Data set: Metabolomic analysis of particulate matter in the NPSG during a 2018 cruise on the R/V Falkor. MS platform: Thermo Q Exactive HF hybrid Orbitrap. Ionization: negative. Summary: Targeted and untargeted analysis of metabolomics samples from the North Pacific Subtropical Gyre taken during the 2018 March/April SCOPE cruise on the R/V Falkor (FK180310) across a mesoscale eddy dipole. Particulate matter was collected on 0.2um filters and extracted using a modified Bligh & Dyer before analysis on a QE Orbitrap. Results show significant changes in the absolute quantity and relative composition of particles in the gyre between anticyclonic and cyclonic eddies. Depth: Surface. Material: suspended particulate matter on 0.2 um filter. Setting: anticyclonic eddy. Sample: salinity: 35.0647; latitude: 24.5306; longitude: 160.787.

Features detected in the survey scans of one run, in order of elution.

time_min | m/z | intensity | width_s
12.57 | 61.009 | 1.2e5 | 21
12.60 | 83.049 | 1.1e5 | 13
12.60 | 171.102 | 1.1e5 | 10
12.62 | 61.009 | 1.7e5 | 24
12.62 | 157.015 | 9.7e4 | 4
12.62 | 137.940 | 9.2e4 | 19
12.63 | 134.035 | 3.5e5 | 12
12.63 | 171.067 | 2.9e5 | 12
12.63 | 162.066 | 1.5e5 | 18
12.63 | 94.913 | 1.4e5 | 8
12.63 | 138.066 | 1.3e5 | 11
12.63 | 96.056 | 1.2e5 | 9
12.63 | 89.023 | 9.9e4 | 7
12.65 | 92.024 | 5.3e5 | 5
12.65 | 68.013 | 4.8e5 | 6
12.65 | 136.051 | 3.9e5 | 7
12.65 | 148.051 | 3.7e5 | 14
12.65 | 82.040 | 3.6e5 | 8
12.65 | 82.029 | 3.4e5 | 6
12.65 | 163.062 | 3.3e5 | 6
12.65 | 66.009 | 3.0e5 | 5
12.65 | 150.066 | 2.9e5 | 7
12.65 | 118.040 | 2.9e5 | 18
12.65 | 111.055 | 2.6e5 | 6
12.65 | 108.019 | 2.5e5 | 6
12.65 | 133.051 | 2.4e5 | 8
12.65 | 124.051 | 2.0e5 | 9
12.65 | 97.040 | 1.5e5 | 11
12.65 | 93.008 | 1.3e5 | 8
12.65 | 137.035 | 1.2e5 | 6
12.65 | 172.062 | 1.2e5 | 7
12.65 | 149.994 | 1.0e5 | 16
12.65 | 96.008 | 9.5e4 | 7
12.66 | 120.056 | 3.3e5 | 11
12.66 | 187.062 | 1.2e5 | 8
12.66 | 149.046 | 9.9e4 | 7
12.66 | 202.073 | 9.2e4 | 6
12.66 | 160.051 | 8.9e4 | 7
12.66 | 116.024 | 8.7e4 | 7
12.71 | 61.004 | 1.4e5 | 27
12.71 | 116.927 | 8.8e4 | 11
12.71 | 245.103 | 8.5e4 | 13
12.72 | 187.097 | 1.0e5 | 10
12.74 | 227.303 | 1.7e5 | 17
12.75 | 140.965 | 3.3e5 | 151
12.75 | 367.036 | 1.7e5 | 14
12.75 | 125.035 | 1.5e5 | 13
12.77 | 231.087 | 1.2e5 | 47
12.77 | 165.019 | 7.2e4 | 9
12.80 | 60.870 | 4.4e5 | 13
12.80 | 60.957 | 2.8e5 | 11
12.80 | 143.070 | 1.4e5 | 33
12.80 | 157.015 | 1.2e5 | 6
12.83 | 65.013 | 3.7e5 | 5
12.83 | 114.935 | 2.9e5 | 30
12.83 | 100.984 | 2.1e5 | 45
12.83 | 144.056 | 2.1e5 | 14
12.83 | 173.082 | 2.0e5 | 17
12.83 | 135.944 | 1.9e5 | 7
12.83 | 111.055 | 1.4e5 | 4
12.83 | 99.019 | 1.3e5 | 6
12.88 | 213.149 | 1.6e5 | 5
12.88 | 223.046 | 1.2e5 | 6
12.89 | 283.264 | 3.8e5 | 208
12.91 | 339.904 | 3.0e5 | 5
12.91 | 61.027 | 2.8e5 | 10
12.95 | 123.901 | 4.8e5 | 10
12.95 | 60.947 | 3.4e5 | 12
12.97 | 236.884 | 3.3e5 | 10
13.00 | 107.944 | 5.8e5 | 17
13.00 | 218.905 | 5.0e5 | 16
13.00 | 407.889 | 4.9e5 | 9
13.00 | 428.809 | 3.8e5 | 15
13.00 | 61.036 | 3.2e5 | 15
13.01 | 294.891 | 5.8e5 | 9
13.01 | 198.927 | 5.4e5 | 20
13.01 | 620.851 | 4.2e5 | 14
13.03 | 100.959 | 5.8e5 | 20
13.03 | 625.794 | 5.8e5 | 12
13.03 | 198.918 | 5.5e5 | 16
13.03 | 60.869 | 5.2e5 | 15
13.04 | 512.796 | 2.8e5 | 6
13.06 | 227.303 | 5.5e5 | 15
13.06 | 98.965 | 4.3e5 | 17
13.06 | 413.833 | 4.1e5 | 20
13.06 | 548.747 | 3.7e5 | 4
13.07 | 65.013 | 4.4e5 | 10
13.07 | 527.826 | 4.4e5 | 20
13.15 | 332.838 | 5.8e5 | 26
13.15 | 88.987 | 4.7e5 | 21
13.15 | 642.821 | 4.5e5 | 19
13.15 | 96.994 | 3.8e5 | 20
13.15 | 194.977 | 2.1e5 | 13
13.18 | 154.905 | 3.9e5 | 11
13.18 | 87.008 | 3.3e5 | 212
13.19 | 60.947 | 3.5e5 | 10
13.19 | 61.036 | 2.8e5 | 7
13.21 | 534.766 | 5.8e5 | 28
13.21 | 114.935 | 3.6e5 | 58
13.21 | 316.871 | 3.0e5 | 7
13.22 | 61.027 | 2.9e5 | 19
13.24 | 227.299 | 4.0e5 | 21
13.24 | 434.800 | 3.1e5 | 10
13.25 | 80.964 | 4.9e5 | 28
13.25 | 195.629 | 2.7e5 | 6
13.27 | 87.044 | 2.2e5 | 6
13.27 | 194.876 | 2.2e5 | 9
13.30 | 100.959 | 5.1e5 | 13
13.30 | 60.957 | 2.9e5 | 30
13.35 | 73.028 | 2.7e5 | 17
13.36 | 252.874 | 2.8e5 | 15
13.36 | 96.934 | 2.3e5 | 5
13.38 | 157.123 | 2.5e5 | 24
13.39 | 123.901 | 4.7e5 | 64
13.39 | 80.916 | 2.6e5 | 10
13.39 | 81.045 | 2.6e5 | 6
13.41 | 154.905 | 3.9e5 | 29
13.41 | 97.030 | 3.2e5 | 13
13.42 | 254.894 | 2.1e5 | 14
13.45 | 115.075 | 3.4e5 | 29
13.45 | 339.905 | 2.5e5 | 32
13.45 | 236.884 | 2.2e5 | 26
13.45 | 336.847 | 2.0e5 | 14
13.47 | 61.027 | 2.9e5 | 25
13.47 | 336.834 | 2.3e5 | 24
13.48 | 185.082 | 1.5e5 | 7
13.50 | 148.051 | 5.0e5 | 8
13.50 | 159.067 | 4.9e5 | 9
13.50 | 150.066 | 3.8e5 | 7
13.50 | 175.062 | 3.5e5 | 5
13.50 | 198.927 | 2.2e5 | 10
13.50 | 143.107 | 2.1e5 | 33
13.50 | 338.831 | 1.4e5 | 7
13.53 | 255.233 | 4.7e5 | 100
13.55 | 117.018 | 1.4e5 | 5
13.58 | 96.714 | 5.7e5 | 10
13.58 | 164.934 | 1.4e5 | 11
13.59 | 199.170 | 2.3e5 | 75
13.61 | 136.051 | 5.5e5 | 6
13.61 | 134.035 | 5.0e5 | 7
13.61 | 157.051 | 4.8e5 | 6
13.61 | 107.024 | 4.0e5 | 7
13.61 | 86.024 | 3.8e5 | 6
13.61 | 150.066 | 3.8e5 | 6
13.61 | 123.055 | 3.7e5 | 8
13.61 | 81.045 | 3.7e5 | 8
13.61 | 219.175 | 3.6e5 | 90
13.61 | 110.035 | 3.1e5 | 7
13.61 | 177.077 | 2.7e5 | 8
13.61 | 121.028 | 1.9e5 | 17
13.61 | 115.039 | 1.8e5 | 26
13.61 | 96.910 | 1.5e5 | 6
13.61 | 149.994 | 1.4e5 | 6
13.65 | 60.957 | 2.8e5 | 48
13.65 | 60.980 | 1.5e5 | 6
13.65 | 84.008 | 1.3e5 | 32
13.67 | 147.029 | 1.3e5 | 61
13.68 | 118.040 | 3.8e5 | 8
13.68 | 256.877 | 2.5e5 | 22
13.70 | 125.899 | 2.6e5 | 19
13.70 | 171.139 | 1.0e5 | 10
13.73 | 176.932 | 2.3e5 | 42
13.73 | 61.036 | 2.2e5 | 42
13.73 | 103.003 | 1.1e5 | 8
13.75 | 254.894 | 1.3e5 | 7
13.76 | 249.970 | 1.8e5 | 114
13.76 | 213.149 | 1.3e5 | 99
13.76 | 74.024 | 1.2e5 | 25
13.78 | 227.298 | 2.1e5 | 19
13.78 | 129.091 | 1.5e5 | 10
13.79 | 61.004 | 2.2e5 | 9
13.79 | 116.933 | 1.9e5 | 39
13.79 | 173.008 | 1.1e5 | 12
13.81 | 249.977 | 4.6e5 | 108
13.81 | 435.801 | 1.2e5 | 6
13.81 | 128.967 | 1.0e5 | 5
13.82 | 135.970 | 2.1e5 | 19
13.84 | 175.062 | 3.2e5 | 14
13.84 | 90.009 | 2.0e5 | 7
13.84 | 196.885 | 1.5e5 | 9
13.84 | 135.055 | 7.9e4 | 12
13.85 | 89.013 | 8.0e4 | 10
13.87 | 66.009 | 5.6e5 | 7
13.87 | 68.013 | 5.4e5 | 7
13.87 | 65.013 | 4.8e5 | 4
13.87 | 60.870 | 4.8e5 | 16
13.87 | 92.024 | 4.7e5 | 7
13.87 | 82.029 | 4.1e5 | 6
13.87 | 65.997 | 3.3e5 | 8
13.87 | 283.264 | 3.2e5 | 120
13.87 | 111.055 | 2.0e5 | 50
13.87 | 127.039 | 2.0e5 | 46
13.87 | 61.009 | 1.6e5 | 50
13.87 | 111.019 | 1.5e5 | 34
13.87 | 114.019 | 1.4e5 | 13
13.87 | 191.019 | 1.4e5 | 11
13.87 | 160.051 | 1.4e5 | 5
13.87 | 128.034 | 9.5e4 | 8
13.87 | 96.008 | 9.0e4 | 12
13.89 | 148.051 | 4.0e5 | 20
13.89 | 122.035 | 3.7e5 | 10
13.89 | 61.027 | 2.3e5 | 22
13.89 | 198.078 | 1.3e5 | 5
13.89 | 152.046 | 1.3e5 | 5
13.89 | 94.913 | 1.3e5 | 8
13.89 | 116.024 | 1.1e5 | 5
13.90 | 98.966 | 4.8e5 | 46
13.93 | 92.959 | 1.6e5 | 44
13.98 | 134.981 | 2.3e5 | 18
13.98 | 144.056 | 1.8e5 | 5
13.98 | 189.040 | 1.6e5 | 12
13.98 | 146.071 | 1.3e5 | 14
13.98 | 133.040 | 1.1e5 | 5
13.98 | 149.008 | 9.5e4 | 6
13.99 | 131.035 | 5.2e5 | 15
13.99 | 118.040 | 3.2e5 | 6
13.99 | 133.051 | 2.9e5 | 6
13.99 | 96.056 | 1.3e5 | 11
13.99 | 113.060 | 6.6e4 | 6
14.01 | 60.975 | 1.0e5 | 6
14.01 | 171.102 | 7.7e4 | 10
14.02 | 60.982 | 4.1e5 | 9
14.02 | 214.080 | 6.5e4 | 10
14.04 | 155.070 | 9.9e4 | 12
14.04 | 134.071 | 6.0e4 | 6
14.05 | 61.017 | 4.6e5 | 14
14.05 | 96.976 | 1.3e5 | 12
14.05 | 61.005 | 1.1e5 | 5
14.05 | 194.905 | 8.3e4 | 16
14.07 | 83.049 | 7.7e4 | 5
14.08 | 143.070 | 1.3e5 | 27
14.10 | 131.035 | 5.3e5 | 7
14.10 | 105.045 | 5.2e5 | 7
14.10 | 122.035 | 3.9e5 | 9
14.10 | 187.062 | 2.3e5 | 10
14.10 | 202.073 | 1.9e5 | 9
14.10 | 133.040 | 1.6e5 | 7
14.10 | 160.051 | 1.5e5 | 10
14.10 | 201.077 | 1.4e5 | 9
14.10 | 164.046 | 1.3e5 | 16
14.10 | 173.082 | 1.2e5 | 39
14.10 | 171.138 | 1.0e5 | 18
14.10 | 96.911 | 8.4e4 | 8
14.13 | 61.027 | 2.4e5 | 18
14.13 | 129.018 | 1.8e5 | 47
14.13 | 216.089 | 1.1e5 | 22
14.13 | 64.000 | 9.8e4 | 6
14.13 | 213.073 | 9.5e4 | 18
14.15 | 149.046 | 1.7e5 | 16
14.15 | 99.019 | 1.4e5 | 34
14.15 | 149.994 | 8.8e4 | 7
14.16 | 101.023 | 1.4e5 | 39
14.16 | 128.034 | 7.2e4 | 9
14.18 | 187.097 | 1.1e5 | 11
14.20 | 66.009 | 4.8e5 | 8
14.20 | 61.010 | 1.3e5 | 18
14.20 | 60.979 | 1.3e5 | 15
14.20 | 100.039 | 1.0e5 | 8
14.21 | 135.944 | 1.9e5 | 29
14.21 | 245.103 | 6.2e4 | 10
14.23 | 60.869 | 4.6e5 | 6
14.23 | 227.301 | 1.5e5 | 15
14.24 | 97.040 | 1.7e5 | 31
14.24 | 149.008 | 7.3e4 | 11
14.26 | 60.947 | 3.2e5 | 28
14.26 | 234.923 | 8.2e4 | 7
14.29 | 96.056 | 1.1e5 | 10
14.29 | 256.877 | 7.2e4 | 8
14.31 | 120.056 | 4.6e5 | 7
14.31 | 133.051 | 3.6e5 | 4
14.31 | 161.045 | 1.6e5 | 12
14.31 | 201.077 | 1.4e5 | 6
14.32 | 227.303 | 1.3e5 | 9
14.32 | 219.087 | 8.7e4 | 13
14.34 | 61.027 | 2.5e5 | 26
14.34 | 84.008 | 1.0e5 | 14
14.35 | 239.871 | 1.0e5 | 6
14.37 | 80.011 | 9.3e4 | 7
14.40 | 60.870 | 3.3e5 | 4
14.40 | 237.871 | 1.6e5 | 14
14.40 | 234.872 | 1.4e5 | 18
14.40 | 99.019 | 1.3e5 | 28
14.40 | 162.893 | 1.0e5 | 9
14.41 | 74.024 | 1.5e5 | 38
14.41 | 242.873 | 1.2e5 | 8
14.41 | 243.124 | 9.3e4 | 16
14.43 | 240.871 | 2.2e5 | 13
14.43 | 113.035 | 8.7e4 | 7
14.44 | 238.870 | 2.1e5 | 7
14.44 | 134.071 | 1.0e5 | 8
14.44 | 210.908 | 8.6e4 | 9
14.46 | 348.870 | 1.2e5 | 28
14.48 | 194.930 | 2.4e5 | 27
14.48 | 166.054 | 1.5e5 | 18
14.49 | 65.013 | 4.4e5 | 14
14.49 | 114.935 | 2.7e5 | 18
14.49 | 125.035 | 2.0e5 | 26
14.49 | 152.046 | 1.0e5 | 8
14.49 | 100.039 | 9.3e4 | 8
14.51 | 234.923 | 1.4e5 | 9
14.51 | 289.130 | 1.3e5 | 47
14.52 | 122.035 | 3.4e5 | 13
14.52 | 99.044 | 1.8e5 | 76
14.52 | 133.040 | 1.2e5 | 10
14.52 | 94.913 | 8.5e4 | 8
14.54 | 61.004 | 1.5e5 | 22
14.55 | 96.976 | 1.1e5 | 10
14.57 | 231.088 | 8.2e4 | 6
14.57 | 333.156 | 6.8e4 | 9
14.58 | 98.955 | 5.1e5 | 41
14.58 | 60.957 | 2.7e5 | 18
14.58 | 61.009 | 1.4e5 | 35
14.60 | 60.947 | 3.1e5 | 6
14.60 | 100.984 | 2.3e5 | 63
14.61 | 103.039 | 7.7e4 | 9
14.64 | 61.005 | 1.4e5 | 20
14.64 | 60.978 | 1.4e5 | 18
14.64 | 190.073 | 1.2e5 | 17
14.64 | 202.073 | 1.2e5 | 10
14.64 | 94.913 | 1.1e5 | 13
14.64 | 164.046 | 1.1e5 | 24
14.64 | 156.942 | 8.2e4 | 7
14.66 | 60.870 | 5.6e5 | 9
14.66 | 273.134 | 9.0e4 | 10
14.67 | 114.935 | 3.4e5 | 62
14.67 | 65.997 | 1.7e5 | 8
14.67 | 173.082 | 1.6e5 | 52
14.67 | 166.054 | 1.3e5 | 29
14.67 | 147.029 | 1.2e5 | 42
14.67 | 210.908 | 1.1e5 | 11
14.67 | 133.059 | 1.0e5 | 9
14.69 | 105.045 | 4.2e5 | 12
14.70 | 131.035 | 5.3e5 | 9
14.70 | 118.040 | 4.4e5 | 12
14.70 | 130.040 | 4.1e5 | 13
14.70 | 159.067 | 3.1e5 | 10
14.70 | 66.009 | 2.9e5 | 29
14.70 | 61.027 | 2.8e5 | 29
14.70 | 147.067 | 2.5e5 | 34
14.70 | 187.062 | 1.7e5 | 25
14.70 | 227.302 | 1.5e5 | 20
14.70 | 172.062 | 1.5e5 | 37
14.70 | 198.078 | 1.5e5 | 12
14.70 | 243.124 | 1.0e5 | 16
14.70 | 123.019 | 9.9e4 | 15
14.72 | 134.960 | 1.2e5 | 17
14.72 | 219.087 | 1.1e5 | 36
14.74 | 116.927 | 4.4e5 | 59
14.74 | 95.979 | 1.4e5 | 52
14.74 | 146.071 | 1.3e5 | 31
14.74 | 119.024 | 1.2e5 | 9
14.74 | 92.959 | 1.1e5 | 8
14.74 | 166.061 | 1.0e5 | 15
14.74 | 127.050 | 9.0e4 | 6
14.75 | 111.019 | 1.5e5 | 11
14.75 | 87.019 | 1.0e5 | 17
14.75 | 100.039 | 9.5e4 | 6
14.77 | 60.974 | 1.7e5 | 27
14.77 | 96.056 | 1.1e5 | 12
14.77 | 165.078 | 6.0e4 | 7
14.78 | 206.952 | 1.4e5 | 31
14.83 | 137.035 | 1.4e5 | 44
14.83 | 60.978 | 1.3e5 | 12
14.84 | 157.015 | 1.2e5 | 63
14.84 | 149.994 | 1.0e5 | 12
14.86 | 90.009 | 2.0e5 | 31
14.86 | 133.040 | 1.4e5 | 17
14.86 | 97.065 | 1.2e5 | 45
14.86 | 216.089 | 1.1e5 | 14
14.86 | 256.236 | 8.3e4 | 4
14.87 | 289.130 | 1.4e5 | 23
14.87 | 108.039 | 1.0e5 | 8
14.89 | 89.023 | 1.3e5 | 82
14.89 | 231.087 | 8.6e4 | 10
14.90 | 61.017 | 3.0e5 | 6
14.90 | 76.969 | 2.9e5 | 137
14.90 | 135.055 | 8.5e4 | 10
14.92 | 96.911 | 1.4e5 | 34
14.92 | 129.091 | 1.0e5 | 16
14.95 | 149.046 | 1.9e5 | 45
14.95 | 144.056 | 1.9e5 | 29
14.98 | 171.138 | 9.9e4 | 8
15.00 | 60.958 | 1.6e5 | 7
15.01 | 60.967 | 5.2e5 | 12
15.01 | 61.036 | 2.2e5 | 30
15.01 | 129.018 | 1.2e5 | 15
15.01 | 156.942 | 9.7e4 | 16
15.03 | 61.027 | 2.3e5 | 11
15.03 | 252.921 | 1.3e5 | 94
15.03 | 138.019 | 8.6e4 | 6
15.04 | 61.004 | 1.9e5 | 18
15.04 | 60.974 | 1.7e5 | 12
15.06 | 65.013 | 5.3e5 | 6
15.06 | 101.023 | 1.3e5 | 127
15.06 | 103.039 | 9.0e4 | 13
15.08 | 123.055 | 3.3e5 | 6
15.08 | 61.009 | 1.7e5 | 32
15.08 | 164.046 | 1.1e5 | 8
15.08 | 166.061 | 9.5e4 | 7
15.09 | 148.051 | 5.1e5 | 5
